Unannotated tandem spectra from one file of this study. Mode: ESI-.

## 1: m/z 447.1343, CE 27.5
59.013=1  78.958=40  87.007=2  96.969=3  149.000=19  158.925=2  179.011=3  205.159=2  431.103=3  447.134=100

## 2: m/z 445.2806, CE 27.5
59.013=100  147.044=4  311.223=11

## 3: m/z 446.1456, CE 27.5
93.033=9  118.029=19  136.039=76  164.071=4  240.103=46  241.106=4  284.093=100  285.096=9  385.165=4  446.146=22

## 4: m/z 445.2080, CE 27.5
59.013=100  71.013=40  85.028=7  89.023=43  101.023=23  113.023=15  119.034=21  161.045=9  179.055=14  385.187=25

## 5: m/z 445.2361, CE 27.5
78.958=22  110.984=14  167.011=17  185.021=4  277.217=100  278.221=12  445.236=18

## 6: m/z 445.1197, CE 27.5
59.013=15  71.013=6  75.007=66  89.023=8  101.023=4  103.003=100  104.034=8  108.020=4  133.050=25  341.110=10

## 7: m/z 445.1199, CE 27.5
59.013=15  71.013=13  72.992=5  75.007=79  89.023=11  101.023=5  103.003=100  104.034=20  133.050=28  341.108=14

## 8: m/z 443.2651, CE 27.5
59.013=100  309.207=7

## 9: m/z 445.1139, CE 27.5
108.021=47  123.044=25  136.039=44  147.044=100  191.034=29  201.055=39  240.102=28  277.072=51  284.093=42  445.109=25

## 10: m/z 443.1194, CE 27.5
59.013=19  71.013=22  75.007=13  85.028=26  113.023=20  134.036=83  193.050=30  249.061=35  267.072=100  443.119=86

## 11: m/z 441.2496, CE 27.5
59.013=100

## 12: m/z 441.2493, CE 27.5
59.013=100

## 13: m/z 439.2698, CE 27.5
59.012=4  66.916=3  85.028=5  161.045=20  277.217=100  278.221=15

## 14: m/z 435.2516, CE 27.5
78.958=54  96.968=7  152.995=100  171.006=4  435.252=5

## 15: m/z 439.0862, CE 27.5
78.958=53  96.968=100

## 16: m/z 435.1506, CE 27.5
59.012=16  149.023=26  150.031=28  164.047=15  165.055=100  173.806=12  195.065=33  270.800=16  327.108=25  366.246=14

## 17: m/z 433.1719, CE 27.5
59.013=36  71.013=19  75.007=13  85.028=16  89.023=9  113.023=23  139.112=10  183.102=17  249.061=26  433.171=100

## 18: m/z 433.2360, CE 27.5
78.958=71  96.968=5  152.995=100  171.005=3  433.236=12

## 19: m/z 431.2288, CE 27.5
59.013=100  71.012=5  89.023=5  101.023=3  191.055=4

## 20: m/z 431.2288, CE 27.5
59.013=100  71.013=4

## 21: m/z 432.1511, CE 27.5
123.031=5  138.019=4  138.055=100  139.059=4  300.109=7  432.151=15

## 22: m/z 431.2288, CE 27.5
59.013=100  71.013=4

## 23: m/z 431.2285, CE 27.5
59.013=100  71.012=4

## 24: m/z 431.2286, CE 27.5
59.013=100

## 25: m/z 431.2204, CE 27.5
78.958=53  96.968=6  152.995=100  171.006=4  431.221=5

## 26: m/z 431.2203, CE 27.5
78.958=71  96.968=6  152.995=100  171.006=4  431.221=10

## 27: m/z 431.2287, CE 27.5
59.013=100  71.013=27  73.028=36  83.013=8  89.023=8  101.023=31  113.023=12  153.091=12  161.045=6  209.154=10

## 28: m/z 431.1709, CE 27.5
87.007=100  121.028=38  122.036=22  123.044=15  130.998=46  147.044=24  177.128=45  192.115=19  254.043=52  431.171=66

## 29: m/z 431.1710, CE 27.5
87.008=79  121.028=34  122.036=18  123.044=44  130.998=32  147.044=22  177.128=52  254.043=36  371.150=13  431.171=100

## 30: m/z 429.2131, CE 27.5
59.013=100

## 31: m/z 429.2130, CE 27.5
59.013=100  71.013=26  73.028=25  89.023=9  101.023=21  108.020=18  113.023=9  152.011=27  223.133=11  267.123=8

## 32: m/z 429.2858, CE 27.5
59.013=100  243.103=6  295.227=12

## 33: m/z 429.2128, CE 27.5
59.013=100  71.013=20  73.028=16  83.013=5  85.028=5  89.023=6  101.023=15  111.008=4  113.023=9  249.061=11

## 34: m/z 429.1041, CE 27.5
59.013=40  71.013=43  85.028=30  113.023=48  135.044=24  161.024=29  179.034=22  249.061=42  267.072=100  429.103=62

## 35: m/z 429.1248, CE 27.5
59.012=4  73.028=6  87.007=100  89.023=4  117.018=11  341.108=4

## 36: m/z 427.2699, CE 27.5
59.013=100  293.212=11

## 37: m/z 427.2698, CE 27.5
59.013=100  293.211=7

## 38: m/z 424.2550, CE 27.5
78.958=11  110.984=9  167.011=8  255.233=30  256.236=100  257.239=5  424.255=16

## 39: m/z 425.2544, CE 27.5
59.013=100  71.013=6  291.197=5  309.207=20

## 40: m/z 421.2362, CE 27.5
78.958=42  110.984=54  152.995=4  167.011=13  185.021=100  253.217=26  421.236=11

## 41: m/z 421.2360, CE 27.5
78.958=28  110.984=51  152.995=4  185.021=100  253.217=25

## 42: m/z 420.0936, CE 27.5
59.013=5  108.021=100  109.029=22  122.024=7  152.011=56  153.018=29  300.126=4  420.094=80

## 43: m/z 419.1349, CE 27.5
123.044=17  151.039=16  163.039=10  165.055=63  177.055=16  193.050=100  205.050=26  223.061=20  299.092=94  329.103=26

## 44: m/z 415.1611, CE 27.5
55.018=5  59.013=100  71.013=7  75.008=14  87.008=7  147.029=9  165.040=33  223.134=60  267.124=42  415.159=18

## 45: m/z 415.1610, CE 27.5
55.018=10  59.013=100  71.012=7  75.007=36  129.018=10  147.029=7  165.040=75  223.134=49  267.123=24  415.161=43

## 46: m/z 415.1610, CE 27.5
55.018=6  59.013=36  71.013=4  75.007=33  129.018=8  147.029=7  165.040=100  223.133=33  267.124=9  415.158=13

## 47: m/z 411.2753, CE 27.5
59.013=100

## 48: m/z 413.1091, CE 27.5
71.013=17  75.007=15  85.028=19  113.023=27  119.049=31  145.029=18  163.039=35  249.062=19  267.072=100  413.109=46

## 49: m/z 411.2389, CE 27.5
59.012=15  61.987=9  75.007=52  89.023=6  135.029=50  275.201=7  293.212=100  294.215=9  313.035=8  342.074=8

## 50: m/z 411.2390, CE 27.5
59.013=16  75.007=63  89.023=8  121.101=21  135.029=67  171.102=58  275.201=100  276.206=11  293.212=91  294.215=8

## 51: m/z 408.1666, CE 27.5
173.060=21  183.044=29  186.068=34  187.076=25  197.060=16  227.107=100  259.134=56  271.098=45  303.124=61  347.113=81

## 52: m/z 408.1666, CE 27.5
173.060=63  183.045=23  186.068=54  187.076=35  209.097=13  227.107=100  259.134=57  271.098=57  303.124=37  347.114=73

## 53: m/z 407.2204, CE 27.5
59.012=7  78.958=100  96.968=8  152.995=90  171.006=67

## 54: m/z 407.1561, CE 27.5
59.013=100

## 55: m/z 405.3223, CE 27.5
59.013=100  285.003=3

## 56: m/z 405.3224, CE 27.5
59.013=100  285.005=3

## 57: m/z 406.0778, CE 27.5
61.987=100  87.007=29  174.031=29  175.039=29  189.055=21  203.071=29  245.046=29  313.037=74  328.058=28  343.083=91

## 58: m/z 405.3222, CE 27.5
59.013=100  345.301=6

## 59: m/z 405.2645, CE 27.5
59.012=4  85.065=22  111.044=11  129.055=100  130.058=4  293.212=7

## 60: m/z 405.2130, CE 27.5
59.013=100  71.013=93  85.028=23  89.023=94  101.023=65  113.023=41  119.034=49  141.091=48  243.160=69  405.214=66

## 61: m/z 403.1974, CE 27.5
59.013=30  71.013=15  85.028=4  87.008=3  89.023=11  101.023=10  113.023=6  179.143=3  223.134=18  403.197=100

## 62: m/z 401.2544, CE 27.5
59.013=100  121.028=7  215.107=4

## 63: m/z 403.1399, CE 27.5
59.013=100  61.987=3  103.919=5  144.958=6  146.937=4  178.883=4  188.949=14  217.002=3  320.901=8

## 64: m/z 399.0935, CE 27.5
87.008=7  147.044=5  149.060=84  150.063=5  163.040=5  164.047=6  193.050=100  194.053=6  219.029=8  399.092=23

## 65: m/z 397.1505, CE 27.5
59.013=5  87.008=55  173.060=5  201.092=15  221.118=6  227.109=5  233.118=14  303.124=4  365.124=100  366.127=14

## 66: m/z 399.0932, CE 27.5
147.044=4  148.052=5  149.060=98  150.064=6  193.050=100  194.054=6  399.093=25

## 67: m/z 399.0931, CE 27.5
147.044=9  148.052=6  149.060=100  150.063=5  175.039=9  193.050=85  194.053=5  219.029=19  381.081=4  399.093=26

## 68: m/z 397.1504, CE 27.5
87.008=65  173.060=5  186.068=5  187.076=5  201.091=17  221.118=6  233.118=16  271.097=5  365.124=100  366.128=12

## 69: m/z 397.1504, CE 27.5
87.007=71  173.060=7  186.068=6  201.091=20  227.107=6  233.118=16  271.097=5  303.124=5  365.124=100  366.127=13

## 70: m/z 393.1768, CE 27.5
59.013=83  71.013=60  73.028=17  89.023=100  99.008=27  101.023=40  131.034=15  149.045=48  305.060=19  393.177=22

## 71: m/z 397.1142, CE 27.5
59.013=22  71.013=20  75.008=24  85.028=24  87.008=9  99.008=13  113.023=30  147.044=100  249.061=67  397.114=68

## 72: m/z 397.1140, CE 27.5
93.033=4  121.029=8  147.044=5  149.023=60  164.047=50  173.045=5  191.055=8  223.061=100  224.064=6  397.114=5

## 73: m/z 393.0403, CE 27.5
190.033=23  203.041=6  204.048=12  206.064=14  218.064=9  234.023=5  250.054=5  262.054=6  305.060=100  306.063=9

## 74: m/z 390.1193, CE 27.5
59.013=87  71.012=100  85.028=58  87.008=42  101.023=75  161.045=40  172.052=43  201.091=62  243.105=63  390.120=66

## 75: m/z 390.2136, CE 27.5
61.987=100  87.008=53  121.028=40  147.044=67  149.060=58  179.035=23  191.034=29  193.050=62  315.014=28  373.056=39

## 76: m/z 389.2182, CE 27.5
59.013=67  71.013=100  73.028=32  85.028=45  89.023=39  101.023=95  113.023=46  119.034=22  161.045=52  389.219=43

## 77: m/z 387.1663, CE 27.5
59.013=100  71.013=47  85.028=15  89.023=39  101.023=24  113.023=17  119.034=16  189.128=13  191.055=10  387.166=38

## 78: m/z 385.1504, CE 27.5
59.013=67  75.007=26  87.008=4  89.023=5  135.029=100  149.060=6  193.050=5  223.134=35  267.123=12  385.151=27

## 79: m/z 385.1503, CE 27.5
59.013=32  75.007=23  87.008=4  89.023=4  135.029=100  137.023=3  223.133=17

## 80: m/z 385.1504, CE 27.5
59.013=92  75.007=29  87.008=14  121.029=10  135.029=100  137.023=10  165.055=10  173.045=9  223.133=62  267.123=21

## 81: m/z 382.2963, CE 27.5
59.013=100

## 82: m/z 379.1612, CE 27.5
59.013=100  71.013=73  89.023=93  99.008=17  101.023=57  113.023=31  119.034=32  149.045=25  247.119=20  379.160=45

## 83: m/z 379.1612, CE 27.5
59.013=99  71.013=75  73.028=21  89.023=100  99.008=23  101.023=49  113.023=23  119.034=20  149.045=39  379.161=30

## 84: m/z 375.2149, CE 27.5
59.013=41  121.101=26  171.102=67  275.202=100  278.114=11  293.212=67  315.194=39  327.015=13  357.062=21  375.216=25

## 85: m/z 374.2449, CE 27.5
137.023=3  147.044=6  148.052=2  192.042=4  232.109=9  289.180=2  290.188=3  316.166=2  357.062=2  374.245=100

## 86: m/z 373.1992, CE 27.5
59.013=18  61.987=7  121.101=17  125.096=8  185.118=16  245.191=9  291.197=69  292.200=7  313.179=100  314.183=10

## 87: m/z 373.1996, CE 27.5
59.013=11  61.987=3  165.128=22  244.108=4  247.207=11  273.185=5  291.197=100  292.200=13  313.178=12  373.199=11

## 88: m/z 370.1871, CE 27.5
53.962=4  59.012=17  61.987=32  121.028=100  147.044=7  179.035=10  188.843=5  228.136=4  229.963=5  327.019=4

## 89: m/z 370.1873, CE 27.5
59.012=100  61.987=64  74.023=16  87.007=22  100.003=99  147.044=18  187.076=20  193.028=50  201.055=16  274.084=27

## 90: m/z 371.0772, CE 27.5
121.028=100  122.032=5  179.034=11  371.077=10

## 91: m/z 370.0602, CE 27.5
141.001=10  165.001=10  168.996=13  179.017=75  180.024=73  224.014=73  239.038=100  249.994=40  265.017=65  370.060=16

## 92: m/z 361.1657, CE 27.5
109.028=8  121.028=29  122.036=19  137.023=4  147.044=13  161.060=5  165.055=34  179.071=12  346.142=12  361.166=100

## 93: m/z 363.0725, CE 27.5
87.008=100  191.035=9  216.042=9  217.050=7  231.030=34  243.102=14  246.053=71  275.093=14  290.043=7  334.033=18

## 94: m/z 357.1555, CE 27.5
60.992=6  67.018=15  69.033=6  71.013=6  87.008=23  93.033=100  111.044=15  173.045=54  191.056=17  357.155=70

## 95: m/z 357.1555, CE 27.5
67.018=5  71.013=3  93.033=31  111.044=5  137.023=5  155.034=5  173.045=100  174.048=4  183.102=9  357.156=7

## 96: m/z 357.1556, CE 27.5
57.033=5  69.033=12  93.033=4  111.044=4  139.112=19  155.034=5  173.045=8  183.102=100  184.105=5  357.156=11

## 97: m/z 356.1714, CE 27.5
61.987=100  121.028=23  255.030=23  284.032=20  299.019=21  299.055=18  312.027=35  327.014=53  327.051=63  342.074=80

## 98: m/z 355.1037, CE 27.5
71.013=7  134.036=54  137.023=8  149.060=18  160.016=24  173.045=7  175.039=26  178.026=29  193.050=100  217.050=8

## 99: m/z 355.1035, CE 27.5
59.012=10  134.036=20  160.016=9  174.016=77  175.039=9  181.049=10  193.049=15  265.072=9  295.083=13  355.104=100

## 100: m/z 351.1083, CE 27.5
69.952=4  87.008=100  121.029=3  122.036=5  130.998=48  147.044=9  254.043=28  351.109=7

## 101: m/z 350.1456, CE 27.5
59.012=4  71.013=11  71.049=7  88.039=4  89.023=2  99.044=2  116.071=2  146.081=30  278.124=5  350.145=100

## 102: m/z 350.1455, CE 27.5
59.013=5  71.013=22  71.049=8  88.039=6  89.023=3  99.008=3  146.081=78  233.103=3  278.124=9  350.146=100

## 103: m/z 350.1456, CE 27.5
71.013=23  71.049=4  88.039=5  89.023=5  146.081=100  147.085=4  233.103=3  278.125=9  350.146=65

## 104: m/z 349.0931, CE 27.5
87.008=100  117.033=6  145.029=27  146.037=7  147.044=7  149.060=10  159.044=11  162.032=8  217.087=10  243.102=9

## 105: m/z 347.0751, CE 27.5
59.013=48  71.013=40  89.023=85  99.008=20  101.023=43  131.034=19  149.045=100  191.056=20  311.098=14  347.074=36

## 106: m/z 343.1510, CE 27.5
59.012=15  82.029=70  122.060=58  126.055=13  156.102=11  198.076=51  216.087=54  299.161=40  313.035=35  343.151=100

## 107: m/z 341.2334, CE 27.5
59.013=5  89.023=2  97.065=13  171.102=7  193.123=18  211.134=3  225.149=25  226.152=2  243.160=10  341.233=100

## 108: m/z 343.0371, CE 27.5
59.012=54  159.013=4  201.025=100  202.027=12  313.034=11

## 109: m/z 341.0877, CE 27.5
55.018=7  89.023=5  117.033=8  129.018=6  134.036=80  147.029=5  149.060=6  178.026=4  193.050=100  194.053=5

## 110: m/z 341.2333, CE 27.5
59.013=3  69.033=3  84.020=6  97.065=11  171.102=19  193.123=17  211.133=3  225.149=22  243.160=11  341.233=100

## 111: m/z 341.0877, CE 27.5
55.018=6  59.013=5  71.013=6  75.007=49  89.023=4  129.018=11  134.036=68  147.029=4  165.040=100  193.050=44

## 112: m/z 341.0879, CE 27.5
55.018=7  117.033=10  129.018=7  134.036=94  135.040=3  147.029=7  149.060=8  193.050=100  194.053=5  341.087=4

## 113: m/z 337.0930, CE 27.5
67.018=5  71.012=3  93.033=26  111.044=6  119.049=14  137.023=5  155.034=5  163.039=19  173.045=100  174.048=4

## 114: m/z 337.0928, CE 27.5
119.049=51  163.039=100  164.043=4  173.045=5  191.055=13

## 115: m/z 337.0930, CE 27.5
85.028=3  93.033=6  111.044=4  119.049=55  163.039=100  164.043=4  173.045=6  191.055=21  337.093=4

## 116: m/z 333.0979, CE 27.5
121.029=23  147.044=100  148.052=15  161.023=12  191.034=35  192.042=15  217.123=16  245.118=12  289.108=33  333.098=17

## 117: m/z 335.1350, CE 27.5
59.013=57  71.013=23  73.028=28  83.013=8  85.065=17  101.023=18  131.070=61  275.114=5  293.124=16  335.135=100

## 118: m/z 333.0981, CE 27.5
121.028=8  122.036=10  137.023=54  139.039=16  147.044=100  148.052=38  191.034=9  192.042=61  236.033=15  333.098=9
